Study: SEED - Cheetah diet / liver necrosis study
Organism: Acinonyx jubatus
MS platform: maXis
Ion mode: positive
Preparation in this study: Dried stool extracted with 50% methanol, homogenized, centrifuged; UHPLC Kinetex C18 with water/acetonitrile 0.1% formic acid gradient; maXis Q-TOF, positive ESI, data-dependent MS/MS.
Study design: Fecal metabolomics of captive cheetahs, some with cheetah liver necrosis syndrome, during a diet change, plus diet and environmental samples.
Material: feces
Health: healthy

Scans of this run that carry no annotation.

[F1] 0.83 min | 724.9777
[724.9720, 90], [713.9550, 109], [711.9538, 181], [703.9605, 398], [702.9659, 203], [701.9609, 1000], [685.9467, 152], [683.9483, 280], [681.9557, 100], [602.0374, 44], [582.0145, 104]

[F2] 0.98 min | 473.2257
[322.1411, 148], [312.1526, 42], [294.1426, 98], [224.0755, 124], [223.0706, 1000], [195.0760, 517], [116.0719, 71]

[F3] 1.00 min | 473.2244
[322.1385, 56], [295.1412, 43], [294.1436, 107], [232.1397, 57], [224.0749, 131], [223.0721, 1000], [196.0831, 54], [195.0762, 465], [116.0687, 96]

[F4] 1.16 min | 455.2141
[322.1355, 91], [294.1503, 62], [232.1429, 53], [224.0750, 127], [223.0711, 1000], [213.0861, 82], [196.0772, 56], [195.0768, 716], [136.0816, 65], [116.0723, 125], [72.0837, 74]

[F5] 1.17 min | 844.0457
[243.0385, 80], [241.0396, 188], [239.0240, 51], [226.0305, 49], [225.0271, 464], [224.0311, 93], [223.0285, 1000], [221.0140, 53]

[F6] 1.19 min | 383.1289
[243.0376, 69], [241.0381, 200], [239.0240, 166], [225.0274, 405], [224.0309, 104], [223.0289, 1000], [222.0161, 44], [221.0136, 378], [159.0921, 68]

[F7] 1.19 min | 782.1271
[623.0291, 40], [622.0312, 182], [161.1071, 171], [145.0843, 141], [144.0813, 1000]

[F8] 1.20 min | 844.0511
[243.0375, 90], [242.0425, 54], [241.0391, 209], [239.0234, 65], [225.0278, 448], [224.0317, 86], [223.0284, 1000], [221.0126, 99]

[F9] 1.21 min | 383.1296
[243.0400, 75], [241.0378, 189], [239.0250, 196], [225.0278, 371], [224.0322, 120], [223.0286, 1000], [222.0177, 47], [221.0135, 399], [159.0908, 65]

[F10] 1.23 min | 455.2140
[322.1389, 64], [294.1426, 80], [225.0764, 41], [224.0781, 77], [223.0713, 1000], [196.0816, 67], [195.0770, 841], [179.0792, 46], [133.0774, 42], [116.0705, 126]

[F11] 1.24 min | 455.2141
[294.1442, 101], [244.1237, 47], [232.1410, 45], [224.0718, 125], [223.0724, 1000], [213.0891, 59], [196.0835, 68], [195.0776, 672], [116.0706, 106]

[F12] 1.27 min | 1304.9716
[1304.9705, 223], [713.9569, 96], [711.9539, 173], [704.9672, 77], [703.9583, 374], [702.9660, 114], [701.9611, 1000], [685.9482, 122], [684.9555, 51], [683.9484, 208]

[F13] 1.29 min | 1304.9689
[1304.9761, 182], [713.9588, 74], [711.9620, 167], [704.9703, 49], [703.9615, 365], [702.9608, 132], [701.9621, 1000], [685.9532, 120], [683.9490, 173]

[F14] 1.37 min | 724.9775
[724.9763, 84], [713.9611, 90], [711.9600, 240], [704.9606, 66], [703.9570, 519], [702.9595, 171], [701.9604, 1000], [685.9494, 94], [683.9508, 245], [681.9492, 47], [663.9434, 67], [602.0250, 154], [582.0168, 153], [562.0102, 54]

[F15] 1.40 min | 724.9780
[713.9489, 111], [711.9604, 251], [704.9660, 90], [703.9605, 461], [702.9584, 166], [701.9631, 1000], [685.9559, 103], [683.9537, 286], [682.9514, 62], [681.9578, 111], [665.9550, 47], [663.9393, 77], [639.9454, 45], [602.0214, 51], [582.0195, 86]

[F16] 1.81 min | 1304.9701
[1304.9672, 176], [713.9553, 80], [711.9597, 203], [704.9609, 65], [703.9603, 415], [702.9648, 128], [701.9616, 1000], [685.9558, 77], [683.9516, 205]

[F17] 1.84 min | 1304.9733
[1304.9698, 180], [713.9547, 99], [711.9555, 210], [704.9598, 62], [703.9617, 395], [702.9632, 151], [701.9609, 1000], [685.9509, 102], [683.9530, 238]

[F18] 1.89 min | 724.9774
[713.9564, 79], [712.9547, 58], [711.9615, 363], [704.9626, 102], [703.9599, 555], [702.9565, 149], [701.9612, 1000], [685.9492, 112], [683.9562, 295], [681.9501, 112], [663.9371, 82], [602.0219, 91], [582.0107, 75], [561.0078, 51], [540.0079, 58], [437.9759, 65]

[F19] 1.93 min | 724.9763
[724.9753, 89], [713.9627, 112], [711.9603, 209], [703.9605, 544], [702.9761, 121], [701.9604, 1000], [701.8722, 45], [685.9449, 100], [684.9487, 50], [683.9562, 429], [681.9541, 98], [625.9269, 48], [602.0202, 79], [583.0259, 51], [582.0118, 123]

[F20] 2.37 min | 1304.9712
[1304.9678, 171], [713.9441, 85], [711.9579, 254], [703.9567, 408], [702.9652, 169], [701.9597, 1000], [685.9477, 86], [683.9518, 229]

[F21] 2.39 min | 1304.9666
[1304.9684, 179], [713.9530, 96], [712.9555, 54], [711.9553, 223], [704.9617, 43], [703.9616, 366], [702.9575, 201], [701.9617, 1000], [685.9515, 146], [683.9489, 252], [681.9587, 52]

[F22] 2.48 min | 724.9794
[724.9785, 78], [713.9557, 96], [711.9589, 179], [705.9642, 55], [704.9567, 48], [703.9624, 384], [702.9527, 161], [701.9629, 1000], [685.9514, 135], [683.9464, 234], [682.9605, 67], [681.9557, 75], [622.0246, 86], [602.0273, 65], [582.0260, 81], [573.9485, 50]

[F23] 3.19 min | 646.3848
[627.3714, 92], [441.3078, 124], [419.2130, 103], [403.1521, 80], [401.2061, 99], [344.1812, 100], [340.2601, 234], [328.2232, 97], [326.1707, 214], [306.1306, 307], [231.0977, 409], [228.1770, 157], [227.1757, 976], [215.1404, 239], [205.0819, 191], [203.1022, 127], [200.1871, 106], [199.1801, 1000], [197.1291, 82], [187.1438, 149], [187.0716, 358], [86.0978, 313]

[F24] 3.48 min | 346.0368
[335.0128, 207], [334.0178, 46], [333.0159, 312], [326.0210, 49], [325.0190, 412], [324.0231, 161], [323.0195, 1000], [307.0094, 57], [305.0110, 92], [292.0089, 58], [290.0089, 89], [282.0115, 128], [281.0159, 41], [280.0141, 308], [262.0120, 52], [254.0165, 77], [252.0190, 133], [234.0091, 64], [172.0889, 62]

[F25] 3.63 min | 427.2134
[375.1913, 128], [374.1924, 60], [373.1909, 269], [248.0644, 124], [247.0687, 264], [246.0682, 298], [245.0711, 490], [238.0691, 460], [237.0735, 107], [236.0706, 1000], [228.0568, 45], [220.0581, 67], [218.0600, 198], [156.1387, 52], [139.1314, 77], [138.1284, 773], [116.9515, 59], [84.0825, 59]

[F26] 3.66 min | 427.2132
[375.1927, 151], [373.1898, 242], [248.0634, 117], [247.0688, 228], [246.0639, 234], [245.0705, 519], [239.0686, 63], [238.0677, 394], [237.0738, 178], [236.0713, 1000], [228.0548, 60], [220.0583, 108], [218.0605, 217], [139.1319, 117], [138.1281, 637], [116.9507, 85], [72.0825, 40]

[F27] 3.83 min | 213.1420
[213.1413, 153], [195.1312, 223], [179.0989, 136], [177.0839, 60], [167.0635, 46], [149.9405, 53], [145.0434, 336], [131.0491, 76], [131.0282, 172], [130.0479, 70], [129.0482, 1000], [127.0331, 213], [114.0163, 44], [113.0170, 479], [112.0392, 64], [111.0380, 688], [100.0222, 107], [95.0071, 280], [90.9039, 118], [84.9611, 142], [77.0048, 40], [69.0466, 78]

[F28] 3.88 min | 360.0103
[346.9976, 78], [344.9937, 161], [338.0023, 67], [336.9949, 372], [336.0027, 144], [334.9979, 1000], [318.9882, 178], [317.9923, 88], [317.0416, 71], [316.9870, 364], [305.9967, 51], [287.9851, 42], [255.0653, 223], [254.0534, 49], [253.0511, 48], [227.0646, 43], [225.0457, 54], [212.9915, 54], [189.0219, 56], [125.0193, 42], [105.0727, 98]

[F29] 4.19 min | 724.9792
[713.9526, 106], [711.9539, 267], [704.9666, 60], [703.9579, 416], [702.9574, 123], [701.9631, 1000], [685.9619, 79], [683.9562, 274], [681.9498, 77], [661.9575, 55], [637.9391, 49], [622.0226, 53], [603.0263, 43], [602.0197, 58], [583.0179, 46], [582.0219, 95], [561.0000, 46]

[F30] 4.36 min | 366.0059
[363.0057, 72], [362.0035, 192], [361.0007, 1000], [359.0058, 66], [357.9671, 41], [356.9698, 258], [352.9841, 133], [343.9922, 123], [342.9906, 650], [340.9965, 43], [325.9854, 42], [324.9817, 149]

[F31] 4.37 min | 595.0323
[595.0311, 1000], [593.0296, 56], [592.3447, 97], [591.3503, 48], [554.2355, 28], [552.2094, 96], [518.1912, 32], [465.2880, 80], [464.2805, 279], [363.0032, 51], [362.0049, 77], [361.0024, 426], [359.0032, 50], [357.9679, 29], [356.9676, 130], [352.9809, 40], [343.9881, 48], [342.9919, 256], [324.9804, 40], [321.2626, 35], [271.0587, 50], [175.0933, 28]

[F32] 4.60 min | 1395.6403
[615.3993, 59], [458.3745, 91], [457.3664, 326], [440.3586, 123], [439.3564, 455], [422.3519, 66], [421.3480, 307], [421.1323, 82], [403.1235, 69], [289.0917, 541], [241.0713, 56], [230.0744, 70], [229.0703, 283], [187.0623, 56], [170.0527, 82], [169.0499, 1000], [163.0604, 152], [159.0303, 77], [141.0173, 70], [139.0408, 65], [127.0390, 100], [109.0299, 222]

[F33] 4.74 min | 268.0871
[227.0585, 52], [214.0333, 99], [213.0398, 61], [212.0365, 295], [199.0120, 365], [198.0168, 84], [197.0138, 1000], [172.9981, 51], [170.9978, 108], [159.9745, 53], [157.9784, 178], [149.9803, 199], [147.9823, 478], [121.9663, 96]

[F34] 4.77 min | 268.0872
[249.0597, 53], [227.0611, 57], [214.0371, 109], [212.0359, 438], [200.0105, 55], [199.0122, 368], [198.0175, 149], [197.0146, 1000], [175.0035, 64], [172.9995, 72], [170.9975, 147], [159.9752, 72], [157.9759, 95], [149.9800, 198], [147.9817, 250], [121.9647, 62]

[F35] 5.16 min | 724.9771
[713.9525, 101], [712.9636, 49], [711.9545, 141], [704.9555, 49], [703.9583, 386], [702.9652, 152], [701.9636, 1000], [686.9542, 49], [685.9420, 93], [684.9415, 52], [683.9539, 106], [681.9529, 154], [663.9392, 54], [602.0267, 78], [582.0082, 134]

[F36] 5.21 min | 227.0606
[199.0129, 141], [197.0141, 290], [159.9761, 117], [157.9780, 364], [149.9809, 296], [148.9861, 45], [147.9825, 1000], [129.9704, 42], [62.9308, 66]

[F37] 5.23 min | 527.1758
[524.3909, 45], [511.2082, 111], [493.1938, 64], [447.2198, 58], [431.2404, 41], [430.2117, 132], [429.2077, 434], [413.2319, 69], [413.1996, 65], [412.1990, 267], [411.1978, 1000], [410.1971, 68], [409.1864, 196], [407.1753, 63], [395.2252, 91]

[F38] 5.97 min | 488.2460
[447.2176, 56], [445.2030, 70], [441.1659, 49], [431.2143, 40], [430.2129, 218], [429.2090, 703], [428.2003, 51], [427.1953, 217], [425.1806, 55], [413.1987, 50], [412.2010, 306], [411.1984, 1000], [410.1892, 86], [409.1822, 229], [407.1653, 64], [335.1465, 73]

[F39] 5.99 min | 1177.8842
[786.5950, 48], [785.5912, 88], [376.2935, 46], [375.2896, 163], [373.2744, 71], [358.2828, 282], [357.2793, 1000], [355.2642, 48], [339.2691, 61]

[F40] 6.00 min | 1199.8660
[808.5725, 42], [807.5689, 70], [806.5496, 57], [805.5405, 62], [433.2935, 53], [416.2839, 112], [415.2816, 426], [414.2705, 340], [413.2667, 1000]

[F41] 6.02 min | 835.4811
[835.4811, 304], [464.2148, 41], [463.2136, 177], [447.2084, 74], [446.2069, 273], [445.2041, 1000], [443.2091, 78]

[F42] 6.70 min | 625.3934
[625.3930, 42], [623.0312, 262], [622.0287, 1000], [540.0074, 121], [477.9883, 52]

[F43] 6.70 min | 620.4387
[559.0226, 47], [558.0154, 306], [541.0063, 117], [540.0062, 1000], [477.9885, 344], [475.9926, 196], [457.9850, 60], [455.9885, 205], [415.9724, 123], [413.9756, 116], [393.9702, 234], [351.9599, 93], [331.9544, 134], [289.9446, 48], [269.9384, 40]

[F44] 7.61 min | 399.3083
[399.3086, 1000], [312.2957, 98], [311.2942, 690], [159.9718, 46], [133.9711, 54], [117.9574, 49], [116.9732, 49], [115.9569, 124]

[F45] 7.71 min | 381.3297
[381.3291, 1000], [366.3024, 30], [365.2988, 55], [364.3222, 36], [363.3198, 131], [363.2648, 12], [349.3028, 11], [347.2870, 41], [287.1985, 10], [146.0435, 18], [145.0432, 119], [133.9279, 10], [132.0279, 12], [131.0274, 58], [130.0500, 21], [129.0484, 220], [127.0321, 69], [113.0176, 49], [111.0378, 160], [95.0050, 11]

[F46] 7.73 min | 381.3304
[381.3289, 1000], [366.3012, 16], [365.2971, 54], [364.3231, 46], [363.3193, 169], [348.2879, 23], [347.2871, 38], [146.0453, 17], [145.0430, 153], [131.0282, 42], [130.0504, 31], [129.0487, 336], [127.0330, 84], [113.0173, 39], [111.0381, 143], [95.0069, 21]

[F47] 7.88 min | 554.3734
[554.3724, 1000], [551.6312, 123], [550.6283, 39], [505.3357, 62], [389.2543, 36], [311.2976, 71], [117.0909, 33]

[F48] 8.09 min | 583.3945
[583.3924, 1000], [311.2904, 59], [229.1440, 46]

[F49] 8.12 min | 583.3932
[583.3940, 1000], [558.0140, 47], [389.2465, 40], [283.2656, 38]

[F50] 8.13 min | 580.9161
[563.3658, 830], [184.8894, 1000]

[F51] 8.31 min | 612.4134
[612.4150, 1000], [610.5807, 53], [609.3476, 78], [283.2647, 255], [255.2337, 82]

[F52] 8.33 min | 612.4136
[612.4149, 1000], [610.5715, 58], [609.3435, 73], [284.2711, 34], [283.2657, 107], [255.2266, 35]

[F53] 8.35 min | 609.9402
[283.2655, 1000], [255.2327, 309]

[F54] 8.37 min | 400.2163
[333.2462, 105], [311.2970, 80], [261.1464, 79], [260.1533, 88], [259.1522, 154], [235.0608, 83], [233.0599, 89], [219.0433, 143], [215.0494, 74], [205.0302, 86], [191.0132, 112], [176.9976, 117], [162.9722, 141], [146.9818, 88], [144.9829, 303], [133.9604, 171], [131.9629, 492], [123.9652, 364], [121.9664, 1000], [115.9654, 83], [105.9535, 98], [103.9564, 164]

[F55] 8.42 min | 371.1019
[369.4325, 163], [368.4231, 274], [355.0653, 103], [324.3268, 222], [303.0261, 146], [301.0622, 157], [299.0634, 482], [287.0079, 132], [286.0106, 270], [285.0103, 1000], [283.0341, 127], [281.0512, 145], [268.9831, 182], [267.9996, 227], [266.9995, 725], [225.0412, 87], [167.0572, 82], [149.0463, 69], [147.0799, 70], [129.0544, 83], [101.0616, 70], [73.0480, 365]

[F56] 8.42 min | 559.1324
[559.1311, 1000], [358.0697, 56], [357.0674, 126], [356.0706, 46], [355.0706, 39], [302.0605, 29], [301.0611, 47], [300.0650, 25], [299.0632, 35], [288.0079, 19], [287.0096, 22], [286.0074, 30], [285.0093, 25], [283.0474, 47], [282.0550, 27], [281.0522, 24], [266.9978, 23], [227.0347, 21], [226.0598, 19], [225.0486, 36], [224.0618, 37], [223.0634, 54]

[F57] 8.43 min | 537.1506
[373.0820, 71], [372.1001, 107], [371.0961, 139], [357.0683, 349], [356.0694, 433], [355.0705, 1000], [301.0628, 63], [300.0612, 175], [299.0620, 477], [287.0078, 125], [286.0093, 130], [285.0103, 685], [281.0512, 231], [266.9987, 276], [256.2691, 60], [227.0399, 60], [225.0448, 375], [224.0606, 62], [223.0636, 576], [207.0337, 121], [149.0463, 105], [73.0472, 174]

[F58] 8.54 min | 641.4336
[641.4372, 1000], [564.3848, 38], [311.2950, 57], [284.2701, 45], [283.2629, 229], [255.2372, 37]

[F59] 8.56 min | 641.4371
[641.4340, 1000], [392.3245, 30], [311.2976, 81], [283.2661, 232], [137.0076, 32]

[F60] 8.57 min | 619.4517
[558.0165, 353], [541.0102, 66], [540.0082, 1000], [477.9910, 403], [475.9927, 239], [457.9835, 48], [455.9884, 185], [415.9733, 122], [413.9809, 97], [393.9711, 182], [373.9657, 52], [351.9605, 53], [331.9542, 100], [290.9307, 44], [289.9422, 50], [274.9340, 40], [269.9382, 43]

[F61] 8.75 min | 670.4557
[670.4575, 1000], [563.3761, 50], [505.3355, 49], [447.2893, 48], [312.2943, 53], [311.2950, 77], [184.8893, 72]

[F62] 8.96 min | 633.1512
[633.1517, 1000], [631.5809, 96], [631.4965, 38], [431.0853, 38], [373.0975, 44], [371.1028, 55], [362.0320, 45], [359.0695, 44], [358.0695, 102], [357.0679, 179], [356.0720, 111], [355.0667, 114], [309.2813, 48], [301.0623, 52], [300.0652, 44], [299.0641, 56], [287.0046, 68], [286.0131, 66], [283.0539, 52], [225.0597, 100], [224.0667, 78], [223.0646, 131]

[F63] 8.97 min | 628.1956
[429.0921, 152], [373.0985, 59], [372.1004, 111], [371.1021, 216], [360.0305, 79], [359.0286, 198], [357.0679, 225], [356.0731, 401], [355.0709, 1000], [341.0202, 104], [300.0615, 97], [299.0626, 305], [287.0025, 62], [286.0111, 91], [285.0118, 227], [282.0519, 72], [281.0536, 176], [266.9989, 143], [225.0441, 212], [224.0642, 109], [223.0637, 514], [149.0459, 120]
